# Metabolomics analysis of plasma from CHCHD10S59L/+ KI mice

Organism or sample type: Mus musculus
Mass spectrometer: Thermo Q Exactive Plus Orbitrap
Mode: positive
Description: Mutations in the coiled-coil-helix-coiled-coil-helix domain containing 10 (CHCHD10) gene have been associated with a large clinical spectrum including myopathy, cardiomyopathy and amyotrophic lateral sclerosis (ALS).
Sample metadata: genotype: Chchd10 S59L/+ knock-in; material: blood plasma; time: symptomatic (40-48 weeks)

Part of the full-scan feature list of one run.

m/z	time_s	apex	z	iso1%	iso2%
195.175	74	1.3e6	-	-	-
240.269	74	8.3e5	-	-	-
85.101	74	8.2e5	-	-	-
137.133	74	1.6e6	-	-	-
281.906	74	1.5e6	-	-	-
282.898	74	1.3e6	-	-	-
249.170	74	1.3e6	-	-	-
536.524	74	1.3e6	-	-	-
189.164	74	1.2e6	-	-	-
611.538	74	1.1e6	-	-	-
468.390	74	9.8e5	-	-	-
173.118	74	1.6e6	-	-	-
282.657	74	1.2e6	-	-	-
207.175	74	1.2e6	-	-	-
153.128	75	1.6e6	-	-	-
152.107	75	1.0e6	-	-	-
80.050	75	1.0e6	-	-	-
70.695	75	7.4e5	-	-	-
168.139	75	1.4e6	-	-	-
209.137	75	1.2e6	-	-	-
110.105	75	1.2e6	-	-	-
141.128	75	9.1e5	-	-	-
112.076	75	8.2e5	-	-	-
350.306	75	1.6e6	-	-	-
299.259	75	1.3e6	-	-	-
414.323	75	1.3e6	-	-	-
328.322	76	7.7e5	-	-	-
252.233	76	9.6e5	-	-	-
512.417	76	1.5e6	-	-	-
388.253	76	4.9e5	-	-	-
83.061	77	1.6e6	-	-	-
386.255	77	1.4e6	-	-	-
341.244	77	9.8e5	-	-	-
408.370	77	8.5e5	-	-	-
131.086	77	8.1e5	-	-	-
127.039	77	7.1e5	-	-	-
275.201	77	6.7e5	-	-	-
408.172	77	6.6e5	-	-	-
174.077	77	6.1e5	-	-	-
239.201	77	7.5e5	-	-	-
316.226	77	6.8e5	-	-	-
253.144	77	6.4e5	-	-	-
235.206	77	4.2e5	-	-	-
378.162	77	1.3e6	-	-	-
116.053	77	1.1e6	-	-	-
479.206	77	9.7e5	-	-	-
473.291	77	9.5e5	-	-	-
221.191	77	9.0e5	-	-	-
72.045	77	7.6e5	-	-	-
308.280	77	7.5e5	-	-	-
149.024	77	7.4e5	-	-	-
255.113	77	6.9e5	-	-	-
253.217	77	5.7e5	-	-	-
111.092	77	4.1e5	-	-	-
73.029	77	3.6e5	-	-	-
152.071	77	3.4e5	-	-	-
433.380	77	1.2e6	-	-	-
348.151	77	1.1e6	-	-	-
158.154	77	1.1e6	-	-	-
146.060	77	1.0e6	-	-	-
329.150	77	6.9e5	-	-	-
203.180	77	6.7e5	-	-	-
127.112	77	6.6e5	-	-	-
333.207	77	6.4e5	-	-	-
306.243	77	3.3e5	-	-	-
362.167	78	1.3e6	-	-	-
69.071	78	1.2e6	-	-	-
363.311	78	1.0e6	-	-	-
151.116	78	9.9e5	-	-	-
332.156	78	7.2e5	-	-	-
480.279	78	5.5e5	-	-	-
366.286	78	4.7e5	-	-	-
102.056	78	4.5e5	-	-	-
187.149	78	4.4e5	-	-	-
215.085	78	3.6e5	-	-	-
266.249	78	3.0e5	-	-	-
166.087	78	1.4e6	-	-	-
449.291	78	1.0e6	-	-	-
258.207	78	8.6e5	-	-	-
392.177	78	7.8e5	-	-	-
427.307	78	7.6e5	-	-	-
174.055	78	7.5e5	-	-	-
429.322	78	5.9e5	-	-	-
308.244	78	5.1e5	-	-	-
510.344	78	4.8e5	-	-	-
124.087	78	4.7e5	-	-	-
178.087	78	3.6e5	-	-	-
217.155	78	3.4e5	-	-	-
219.139	78	3.0e5	-	-	-
268.228	78	1.4e6	-	-	-
129.091	78	8.7e5	-	-	-
464.360	78	8.3e5	-	-	-
486.344	78	6.5e5	-	-	-
223.170	78	5.6e5	-	-	-
498.289	78	4.4e5	-	-	-
239.149	78	3.5e5	-	-	-
158.045	78	3.4e5	-	-	-
240.196	78	1.6e6	-	-	-
425.291	78	1.5e6	-	-	-
151.112	78	1.3e6	-	-	-
